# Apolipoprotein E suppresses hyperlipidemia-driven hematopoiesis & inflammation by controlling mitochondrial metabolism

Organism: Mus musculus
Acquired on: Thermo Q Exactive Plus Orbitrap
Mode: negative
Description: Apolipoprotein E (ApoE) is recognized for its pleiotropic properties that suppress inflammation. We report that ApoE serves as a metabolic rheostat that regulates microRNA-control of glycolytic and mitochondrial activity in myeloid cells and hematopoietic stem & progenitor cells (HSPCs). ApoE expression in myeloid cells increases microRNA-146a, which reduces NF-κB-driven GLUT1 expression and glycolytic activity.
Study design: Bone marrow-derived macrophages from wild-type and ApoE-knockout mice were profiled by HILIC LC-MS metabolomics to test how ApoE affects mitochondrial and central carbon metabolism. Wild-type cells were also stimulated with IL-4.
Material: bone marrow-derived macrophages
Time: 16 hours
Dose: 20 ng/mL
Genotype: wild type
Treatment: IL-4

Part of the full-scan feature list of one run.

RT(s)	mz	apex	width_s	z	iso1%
485	136.0075	2.3e5	7	-	-
485	259.8165	2.3e5	20	-	-
485	169.8345	1.8e5	13	-	-
485	237.0901	1.7e5	7	-	-
485	236.9531	1.6e5	16	-	-
485	422.1399	1.5e5	8	-	-
485	176.0567	1.5e5	7	-	-
485	192.9675	1.4e5	43	-	-
485	243.0461	1.4e5	28	-	-
485	213.0174	1.2e5	13	-	-
485	188.9818	1.2e5	15	-	-
485	117.0388	7.6e4	13	-	-
487	241.0307	1.0e6	45	-	-
487	89.0283	7.7e5	26	-	-
487	137.0358	7.1e5	12	-	-
487	98.9668	2.3e5	21	-	-
487	212.0237	2.2e5	8	-	-
487	398.1052	1.4e5	26	-	-
487	152.9960	1.2e5	10	-	-
487	213.0771	1.2e5	17	-	-
487	300.0679	1.2e5	28	-	-
487	188.9518	6.3e4	15	-	-
489	118.9697	1.0e6	38	-	-
489	231.0876	5.1e5	20	-	-
489	143.0716	3.1e5	51	-	-
489	230.0471	1.7e5	10	-	-
489	137.0246	1.7e5	51	-	-
489	326.1253	1.7e5	23	-	-
489	174.0040	1.5e5	23	-	-
489	113.0610	1.4e5	18	-	-
489	246.0211	1.4e5	8	-	-
489	206.0026	1.3e5	13	-	-
489	297.8695	1.2e5	17	-	-
489	221.0821	1.0e5	8	-	-
489	114.9205	1.0e5	13	-	-
489	255.0880	9.0e4	18	-	-
489	133.0144	7.6e4	8	-	-
490	149.0610	1.1e6	8	-	-
490	115.0402	1.1e6	48	-	-
490	144.0305	1.0e6	8	-	-
490	158.0145	9.5e5	7	-	-
490	126.0199	6.7e5	8	-	-
490	110.9856	6.1e5	8	-	-
490	172.0303	5.4e5	7	-	-
490	229.0719	4.4e5	17	-	-
490	157.0871	3.2e5	64	-	-
490	132.9675	1.9e5	8	-	-
490	112.9827	1.8e5	8	-	-
490	112.0406	1.5e5	63	-	-
490	181.0146	1.4e5	7	-	-
490	259.0410	1.4e5	13	-	-
490	221.9765	1.3e5	12	-	-
490	227.0561	1.0e5	12	-	-
490	106.0411	1.0e5	18	-	-
490	249.0407	9.5e4	12	-	-
490	269.1031	9.1e4	16	-	-
490	438.1353	8.1e4	10	-	-
490	100.0405	7.6e4	12	-	-
492	152.0487	4.1e5	15	-	-
492	215.0561	3.4e5	7	-	-
492	203.0565	3.1e5	12	-	-
492	145.0144	2.9e5	15	-	-
492	120.0352	1.6e5	49	-	-
492	72.9933	1.5e5	43	-	-
494	171.0666	7.3e5	12	-	-
494	96.9697	7.1e5	21	-	-
494	175.0251	6.7e5	7	-	-
494	173.0458	3.8e5	8	-	-
494	133.0524	3.3e5	53	-	-
494	158.9393	2.9e5	30	-	-
494	87.0455	1.9e5	8	-	-
494	114.9363	1.3e5	20	-	-
494	154.0456	1.3e5	17	-	-
494	117.9760	8.1e4	26	-	-
495	176.0932	4.2e5	15	-	-
495	135.9711	2.6e5	35	-	-
495	207.0303	1.1e5	7	-	-
495	217.1506	7.3e4	13	-	-
495	129.0327	6.0e4	8	-	-
497	126.9052	3.3e5	26	-	-
497	215.1512	2.1e5	18	-	-
497	185.1185	1.7e5	66	-	-
497	216.5097	1.5e5	13	-	-
497	205.0530	1.4e5	20	-	-
497	248.9734	1.3e5	40	-	-
497	91.0315	9.7e4	15	-	-
497	194.0462	8.5e4	15	-	-
497	112.9995	6.8e4	23	-	-
497	199.1707	5.9e4	17	-	-
499	223.0204	1.7e5	20	-	-
499	213.5723	1.4e5	12	-	-
499	94.9807	1.2e5	26	-	-
499	118.0300	9.9e4	38	-	-
499	180.0380	8.4e4	18	-	-
499	342.0788	7.2e4	21	-	-
499	198.9760	6.1e4	12	-	-
500	367.1061	7.9e5	15	1	13
500	215.0440	5.8e5	20	-	-
500	158.9102	5.4e5	68	-	-
500	215.0415	5.1e5	18	-	-
500	89.0277	4.9e5	20	-	-
500	171.1030	4.8e5	66	-	-
500	216.0432	4.4e5	17	-	-
500	238.0253	3.6e5	15	-	-
500	215.3619	2.9e5	12	-	-
500	214.9153	2.2e5	15	-	-
500	215.0191	2.1e5	12	-	-
500	283.0301	2.1e5	17	-	-
500	366.1100	2.1e5	13	-	-
500	136.9913	1.8e5	35	-	-
500	218.0065	1.5e5	21	-	-
500	215.1159	1.4e5	13	-	-
500	114.9207	1.3e5	18	-	-
500	215.0682	1.3e5	13	-	-
500	214.7079	1.2e5	12	-	-
500	182.0708	1.1e5	15	-	-
500	130.0927	1.1e5	28	-	-
500	214.9957	9.8e4	10	-	-
500	177.0925	9.3e4	20	-	-
500	338.0567	8.5e4	13	-	-
500	127.0515	7.6e4	28	-	-
500	216.9103	7.1e4	13	-	-
500	177.9820	7.1e4	17	-	-
500	219.0082	7.0e4	8	-	-
500	216.9438	6.3e4	13	-	-
502	156.9126	1.1e6	64	-	-
502	242.0521	4.7e5	17	-	-
502	112.9226	3.3e5	61	-	-
502	138.9878	3.2e5	30	-	-
502	156.0016	2.7e5	33	-	-
502	89.0569	2.2e5	16	-	-
502	214.7026	1.6e5	17	-	-
502	311.9581	8.9e4	10	-	-
502	235.9738	7.8e4	17	-	-
502	383.1232	7.4e4	8	-	-
502	253.2175	6.5e4	28	-	-
502	160.9116	6.5e4	16	-	-
502	252.0551	6.3e4	13	-	-
502	260.0237	6.3e4	12	-	-
502	253.1450	5.9e4	8	-	-
504	201.0258	1.2e6	23	1	12
504	123.9022	6.9e5	33	-	-
504	215.0223	5.2e5	21	-	-
504	116.9287	4.4e5	36	-	-
504	276.0546	2.7e5	16	-	-
504	218.0403	2.1e5	17	-	-
504	215.1198	1.8e5	15	-	-
504	217.0190	1.7e5	15	-	-
504	217.0215	1.5e5	17	-	-
504	197.0129	1.4e5	13	-	-
504	210.0044	1.4e5	15	-	-
504	234.9760	1.4e5	20	-	-
504	176.0276	1.3e5	18	-	-
504	240.0226	1.0e5	13	-	-
504	101.0052	6.3e4	10	-	-
504	142.0412	5.8e4	15	-	-
505	88.0044	3.9e5	68	-	-
505	125.9004	2.6e5	25	-	-
505	247.0405	2.5e5	8	-	-
505	215.0471	2.3e5	21	-	-
505	274.0611	2.0e5	13	-	-
505	116.0774	2.0e5	16	-	-
505	127.8975	1.1e5	30	-	-
505	262.1298	7.4e4	10	-	-
505	273.1712	6.5e4	8	-	-
507	164.0720	7.4e5	68	-	-
507	245.0436	5.9e5	10	-	-
507	116.0752	3.9e5	16	-	-
507	262.0698	3.6e5	16	-	-
507	116.0248	2.8e5	20	-	-
507	124.0405	2.1e5	33	-	-
507	127.0403	1.8e5	10	-	-
507	101.0608	1.6e5	7	-	-
507	286.9123	9.7e4	13	-	-
507	116.0572	9.4e4	18	-	-
507	77.0132	8.0e4	8	-	-
507	89.0304	6.6e4	10	-	-
508	299.0987	2.2e5	7	-	-
508	116.1061	2.1e5	16	-	-
508	324.0942	1.6e5	12	-	-
508	163.0404	1.5e5	26	-	-
508	114.9365	1.3e5	12	-	-
508	143.0214	1.2e5	33	-	-
508	89.0292	1.2e5	26	-	-
508	399.0970	1.2e5	15	-	-
508	221.0667	1.1e5	21	-	-
508	213.0438	1.0e5	7	-	-
508	317.0469	8.3e4	7	-	-
508	258.0834	7.9e4	8	-	-
508	119.0307	7.5e4	10	-	-
508	95.0251	6.0e4	15	-	-
510	304.0712	7.2e5	7	-	-
510	166.0294	6.9e5	12	-	-
510	116.0679	6.2e5	13	-	-
510	212.0598	5.2e5	13	-	-
510	116.0673	4.9e5	13	-	-
510	172.9582	2.9e5	25	-	-
510	117.0690	2.6e5	20	-	-
510	116.1182	2.6e5	12	-	-
510	116.0660	2.2e5	15	-	-
